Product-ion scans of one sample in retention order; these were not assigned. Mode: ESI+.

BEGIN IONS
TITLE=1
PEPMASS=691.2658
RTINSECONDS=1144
109.0763 323
218.9221 317
274.2008 352
305.2464 329
310.6759 376
317.2838 341
318.2853 329
320.2875 335
323.2584 388
341.3018 347
363.3366 382
385.2285 347
406.1899 347
409.3112 458
614.5247 335
671.6363 552
672.6177 358
674.6498 523
687.4974 411
687.5605 370
687.6156 435
688.5465 564
688.5957 752
688.6276 441
688.6802 494
689.5236 834
689.5805 370
689.6484 999
END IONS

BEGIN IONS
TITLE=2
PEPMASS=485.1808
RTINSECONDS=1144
175.0214 173
202.1328 163
206.1338 153
229.0520 170
251.0986 147
263.1680 157
298.2611 179
316.1902 157
322.3460 147
358.2670 173
366.2141 202
371.3050 153
393.2619 176
394.7711 176
406.1939 166
433.7708 160
441.2971 418
442.2917 476
445.3332 150
447.9284 157
463.4256 157
465.4459 248
481.4462 157
482.4378 255
483.2479 219
483.3082 500
483.3612 999
483.4272 170
END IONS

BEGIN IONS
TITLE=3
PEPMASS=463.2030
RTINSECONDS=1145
137.1284 111
149.0414 120
262.2035 115
287.1103 115
320.7686 138
323.2293 107
329.2429 286
347.2511 129
347.3958 111
355.2628 104
366.1151 135
372.3028 107
407.2950 164
409.3408 120
409.3690 120
424.2606 120
425.3271 104
425.6884 111
442.6953 118
443.8267 109
447.4172 153
460.3419 122
460.3810 184
460.4211 169
461.2364 162
461.3376 999
461.3823 659
461.3945 548
END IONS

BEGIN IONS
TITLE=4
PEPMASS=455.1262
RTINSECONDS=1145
101.1122 322
193.1185 251
239.0909 273
275.2003 251
280.1252 257
299.3035 278
316.0063 284
329.2506 300
341.3129 278
353.3116 251
369.3287 273
386.2483 289
396.3765 388
397.3774 377
402.7556 273
407.7880 284
413.2629 284
422.3401 273
431.5106 251
436.3873 317
438.4169 999
439.4178 409
452.3897 557
452.4315 355
453.2432 317
453.2842 551
453.3358 584
453.4152 513
END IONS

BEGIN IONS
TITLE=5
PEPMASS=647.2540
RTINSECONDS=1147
135.0942 289
148.0855 198
167.1546 205
205.1746 183
221.1628 183
249.0087 180
294.3143 183
311.0336 205
375.3039 180
401.9289 180
421.2975 180
429.2640 208
485.4628 183
528.4550 198
535.3518 205
573.4733 303
582.3973 191
613.3900 219
627.5323 265
627.5694 229
631.5938 191
643.4276 194
643.4755 258
643.5334 194
644.5681 480
645.4614 431
645.5063 540
645.5999 999
END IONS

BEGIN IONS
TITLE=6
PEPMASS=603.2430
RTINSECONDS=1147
149.1166 387
179.1236 418
206.1393 343
209.0874 375
305.2404 587
323.2562 481
334.6534 318
351.2269 337
352.2795 312
383.9514 387
467.2302 318
467.3721 331
469.3966 331
469.9487 387
471.4211 312
515.4520 312
536.3608 318
544.4235 350
556.6271 343
581.4946 325
586.5353 699
587.5655 537
599.4458 337
599.8948 362
600.4948 337
601.4312 862
601.4856 999
601.5488 862
END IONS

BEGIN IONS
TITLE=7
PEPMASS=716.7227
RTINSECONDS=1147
158.9659 418
178.9931 372
195.1106 395
329.2381 488
330.2466 411
344.2587 480
357.2816 488
393.3169 411
427.3281 411
431.2871 612
433.3561 387
435.3430 395
447.0944 380
513.3090 480
517.3527 403
518.4034 380
655.5149 380
657.5029 457
659.4952 426
663.5989 426
695.6083 488
696.5938 387
713.5331 542
713.5886 449
713.6430 999
713.6968 418
714.5585 480
714.6302 650
END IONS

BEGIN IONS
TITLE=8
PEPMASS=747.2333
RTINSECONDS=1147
279.3095 61
302.2580 57
305.2411 66
384.3142 57
385.1746 66
385.2348 999
386.2395 215
387.2367 84
391.3718 62
403.2283 55
441.2974 58
443.3080 87
445.3959 60
464.3393 72
472.6838 58
567.3373 55
607.3686 63
623.3925 55
728.6936 67
743.4604 95
743.5374 62
743.6710 55
744.5623 83
744.6932 86
745.4256 88
745.5227 85
745.5457 128
745.6943 159
END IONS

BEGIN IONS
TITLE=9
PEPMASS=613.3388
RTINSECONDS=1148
173.0776 201
173.1044 191
175.0686 167
261.2333 245
263.2465 999
277.2079 174
281.2621 167
315.1115 215
372.3601 177
477.3252 167
485.9780 181
491.4382 184
533.5251 174
545.3802 188
547.4896 225
559.4852 344
560.4915 256
591.7623 184
596.5350 205
599.5736 348
600.8555 174
610.3401 573
610.5182 211
611.4094 545
611.4614 498
611.5020 303
611.5370 467
611.5940 269
END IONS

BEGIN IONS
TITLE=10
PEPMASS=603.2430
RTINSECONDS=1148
139.1374 397
142.8857 419
149.0945 426
165.0254 382
172.9732 382
178.1710 389
205.0460 404
251.1264 367
305.2434 624
329.2378 382
352.1815 375
359.2991 375
455.0065 389
466.1975 375
468.8484 375
530.8430 382
537.4806 397
543.4286 558
544.4305 507
546.3763 382
546.4182 411
547.4990 521
580.0884 397
587.5655 580
600.4545 742
600.4977 492
601.4697 999
601.5138 889
END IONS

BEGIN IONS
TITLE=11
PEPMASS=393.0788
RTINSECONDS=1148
107.0732 526
156.9601 526
158.9688 552
169.0432 565
185.1208 868
193.0434 657
208.1740 552
225.0688 552
245.1166 815
249.1151 513
253.2979 644
255.1289 592
262.1964 631
306.2603 631
317.2872 947
350.2498 657
365.2960 539
373.2472 710
373.3497 526
375.3612 578
381.1636 881
383.8416 881
384.8561 513
386.3413 750
391.1901 578
391.2720 999
391.3165 986
391.3767 565
END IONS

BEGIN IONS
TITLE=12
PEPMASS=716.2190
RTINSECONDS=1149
184.0689 342
226.9486 677
231.1377 369
303.1093 342
325.2462 369
329.2433 442
351.2487 376
355.0075 369
356.1709 382
385.2390 449
386.2328 885
436.8136 409
451.3966 376
483.0464 335
485.4421 335
531.0126 342
585.4600 516
587.9523 382
660.4747 402
673.2274 369
697.5963 557
699.6437 503
705.8157 349
712.6124 530
713.5270 999
713.6348 530
713.9647 349
714.6238 610
END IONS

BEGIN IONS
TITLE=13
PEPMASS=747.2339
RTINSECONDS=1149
218.1214 34
223.1381 36
240.9459 35
276.2573 37
287.1327 51
303.0296 37
307.3654 32
311.7425 32
327.2810 34
385.2360 999
386.2357 268
387.2356 49
459.3215 33
609.3832 48
611.5370 40
667.6463 34
685.4177 35
743.5838 33
744.6528 46
745.4821 46
745.5010 51
745.5212 51
745.5452 44
745.5631 52
745.5844 43
745.6697 57
745.6920 54
745.7084 37
END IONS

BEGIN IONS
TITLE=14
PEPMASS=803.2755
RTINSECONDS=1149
153.0728 70
197.0879 78
226.7380 70
226.9551 142
242.0276 85
265.7729 76
277.1843 79
364.2430 72
383.3193 76
384.9499 72
385.2347 999
385.3053 122
386.2367 146
411.3261 155
413.2956 108
414.4496 85
424.4277 75
439.3025 73
440.3147 83
441.0877 81
441.2971 889
442.3018 407
443.3445 79
449.3675 92
632.8789 81
713.1049 76
761.4658 76
801.5706 89
END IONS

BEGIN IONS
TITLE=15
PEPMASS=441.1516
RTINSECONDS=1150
95.0339 90
125.1069 92
141.0735 74
151.0275 84
163.0775 90
247.2552 75
253.2846 82
299.3021 93
311.2465 145
322.6734 79
346.2488 87
359.3562 106
367.2941 122
370.3221 82
382.3512 85
383.3603 84
384.8943 84
421.3558 443
422.3523 116
423.3548 111
429.0975 90
438.2425 122
438.4059 999
438.7698 84
439.2787 207
439.3248 249
439.3764 259
439.4155 390
END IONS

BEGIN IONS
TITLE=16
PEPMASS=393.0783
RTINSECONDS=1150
87.9850 156
99.0609 224
133.0932 144
146.0791 179
157.0795 190
158.9659 201
167.0073 144
215.0162 148
226.9503 148
253.1959 141
258.1797 144
299.2780 156
301.8175 167
306.2944 201
317.2832 194
335.2865 160
349.2254 148
352.2558 144
373.3483 395
376.3103 160
377.3024 148
379.3192 167
384.4220 251
387.7696 167
390.2662 156
391.2721 387
391.3229 999
391.3741 285
END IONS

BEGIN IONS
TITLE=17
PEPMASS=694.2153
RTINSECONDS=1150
166.0903 377
179.1016 430
223.1168 377
244.1666 423
265.9638 415
332.2715 407
374.1351 392
385.2277 546
397.2301 377
408.2404 377
410.3019 599
411.3386 430
574.2679 377
591.4792 500
597.1512 454
673.6303 515
690.6196 815
690.6762 907
691.4607 999
691.4893 784
691.5460 554
691.6178 868
691.6542 423
692.4405 461
692.4788 461
692.5145 722
692.5990 861
692.6360 868
END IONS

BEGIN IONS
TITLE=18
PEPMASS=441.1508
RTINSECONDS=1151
127.1073 98
182.9471 87
227.1491 89
244.1854 87
332.2137 87
332.9977 96
358.3566 123
359.3592 100
365.2992 126
368.3449 91
371.1494 105
382.3397 87
383.3111 87
399.2626 91
401.1140 91
401.2456 105
421.3582 779
422.3676 267
423.3727 160
425.3647 164
437.3909 105
438.2329 119
438.3489 133
438.4109 999
439.2789 98
439.3297 231
439.3742 251
439.4115 697
END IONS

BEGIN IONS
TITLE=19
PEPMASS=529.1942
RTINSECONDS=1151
168.9886 292
169.0455 265
173.0201 270
178.1415 270
196.0997 292
213.0567 286
219.0332 265
263.0992 286
282.2835 329
286.0714 313
317.1701 324
318.2947 275
319.0728 265
329.2495 286
355.3407 275
363.2631 265
373.3504 378
382.2790 286
391.2343 313
462.8380 308
473.3671 340
512.4422 335
518.9004 308
526.4628 329
526.5286 394
527.2908 292
527.3591 999
527.4800 340
END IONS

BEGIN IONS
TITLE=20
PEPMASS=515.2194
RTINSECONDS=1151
126.9817 195
153.0153 187
156.8701 187
180.8828 222
241.0976 233
261.1094 260
262.9862 184
268.1399 184
323.7614 241
342.3014 187
355.2882 184
356.3431 184
373.3620 195
444.3744 210
453.0168 237
456.3276 207
457.4076 195
458.3190 195
459.3037 195
478.9557 218
480.4160 214
495.3852 983
496.3884 406
498.3969 210
499.3805 226
512.3790 406
513.3013 226
513.3889 999
END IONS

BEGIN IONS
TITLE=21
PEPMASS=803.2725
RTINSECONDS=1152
154.1326 95
194.0232 82
219.8292 89
348.1998 102
363.2783 81
373.2159 84
385.2350 838
386.2387 367
387.2435 172
410.3264 92
441.2961 999
442.2968 346
443.3132 84
476.2806 82
504.5699 81
583.2651 90
606.8987 87
672.9319 85
732.9849 84
748.7545 82
785.6893 82
799.5804 102
799.6534 110
800.5588 89
800.6417 106
800.9969 127
801.6351 103
801.6923 98
END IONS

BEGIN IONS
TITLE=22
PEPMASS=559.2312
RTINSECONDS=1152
84.1119 91
109.1050 79
125.0691 82
147.0816 76
169.0792 77
184.8850 74
192.1785 79
205.1724 143
207.1814 207
209.1962 115
223.0629 72
291.2645 999
292.2684 367
307.2184 114
309.2288 104
490.7134 82
505.4560 91
539.4426 110
539.4814 107
545.5184 422
548.8813 86
556.3863 83
556.5326 94
556.5723 83
557.4035 201
557.4500 349
557.4774 184
557.5790 80
END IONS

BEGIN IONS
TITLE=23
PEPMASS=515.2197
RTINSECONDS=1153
86.0154 249
163.0267 179
165.1658 190
174.1214 179
179.0378 186
187.0700 190
240.1159 186
241.1440 202
355.2859 179
358.3523 183
366.4108 186
374.6784 190
390.3294 218
423.2593 202
455.3199 183
457.2993 249
469.9516 202
477.3498 233
489.3388 179
494.8355 218
495.3822 707
496.3970 245
497.3832 420
498.3791 206
512.3312 190
512.3964 315
512.5176 206
513.3930 999
END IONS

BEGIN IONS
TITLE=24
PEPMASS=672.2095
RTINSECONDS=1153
164.9076 339
178.9994 472
210.9911 369
240.0634 327
334.0264 393
385.2381 569
386.2375 357
451.2859 442
489.3558 732
530.3699 333
545.4172 387
546.4027 539
563.4348 666
564.4332 726
613.4431 684
614.4605 896
619.5998 345
652.5025 381
657.5741 393
657.6373 999
658.6406 623
669.3331 575
669.5034 793
669.5802 865
669.6139 375
669.6659 515
670.5154 884
670.6223 702
END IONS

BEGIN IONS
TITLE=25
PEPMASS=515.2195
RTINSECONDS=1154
125.1336 152
145.0322 146
158.9986 140
224.2093 149
226.9431 170
242.9274 179
255.0966 140
261.0971 209
286.9337 143
299.1370 155
329.8454 143
405.3443 140
420.7528 161
445.2095 155
449.3767 176
457.3209 239
467.2888 143
495.3875 563
496.3972 268
497.3799 164
498.3846 218
502.7652 146
507.8207 143
509.0773 143
512.3676 158
512.4403 295
513.2787 221
513.3950 999
END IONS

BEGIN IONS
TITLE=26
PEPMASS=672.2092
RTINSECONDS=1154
150.1362 448
197.0065 655
197.9798 439
210.9991 527
261.1592 424
282.2734 439
315.2836 471
331.4088 424
385.2308 599
386.2232 503
488.4233 448
501.4630 431
520.9379 431
545.4190 671
546.4197 887
564.4277 448
613.4479 943
614.4631 751
615.4640 639
629.5125 551
641.4282 575
657.6461 823
658.6164 471
669.5403 807
670.4872 512
670.5300 799
670.5917 999
670.6036 463
END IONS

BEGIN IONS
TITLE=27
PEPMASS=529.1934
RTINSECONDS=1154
158.9660 163
173.0855 101
176.1142 155
177.9529 107
187.1107 112
231.0458 105
232.0792 107
242.1370 112
247.2021 101
254.1407 116
270.1184 99
273.1855 112
299.2816 103
317.2941 150
376.3328 99
390.2714 105
415.3853 127
473.4292 120
474.3082 118
508.2558 118
509.3771 99
512.4383 372
526.3588 148
526.4431 105
526.5309 103
527.3582 836
527.3911 999
527.4728 148
END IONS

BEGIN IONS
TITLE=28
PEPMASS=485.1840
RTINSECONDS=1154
81.9970 175
125.0157 190
144.0511 175
181.0353 179
193.0292 164
231.0495 160
236.1660 164
250.1932 164
274.0744 186
278.2152 186
282.2032 211
301.9110 226
303.2993 160
352.3007 164
380.3240 164
407.3242 179
416.2822 171
426.2371 193
441.2937 846
442.2962 496
464.4261 160
468.4358 186
481.4229 160
482.3538 310
482.4334 354
483.1199 251
483.2340 226
483.3581 999
END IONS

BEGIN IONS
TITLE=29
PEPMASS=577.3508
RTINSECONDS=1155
119.0295 230
133.1185 226
133.8635 269
183.0638 226
188.1030 243
199.1156 243
207.1858 304
307.2618 630
323.2543 430
324.2536 230
417.4243 230
501.7571 261
504.4580 256
519.4703 595
520.4698 387
535.3732 304
556.4794 243
557.5110 343
559.5277 478
574.4045 756
574.4506 521
574.4948 447
574.5157 660
575.1203 230
575.3790 439
575.4095 634
575.4673 999
575.5245 999
END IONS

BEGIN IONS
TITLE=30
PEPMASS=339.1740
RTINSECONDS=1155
111.0574 895
125.0201 740
130.8434 723
138.0289 861
172.2068 740
179.0697 895
193.0790 999
198.0547 809
202.9846 740
207.1342 740
239.1607 637
240.1589 913
252.1994 775
261.2010 603
267.9475 999
269.2033 758
282.1731 792
296.1086 672
297.1060 758
300.7191 706
301.1576 620
314.1361 740
331.7712 758
337.1326 654
337.1655 758
337.2267 603
339.1785 723
END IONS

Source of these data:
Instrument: maXis
Run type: blank
Data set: Lichen isolates
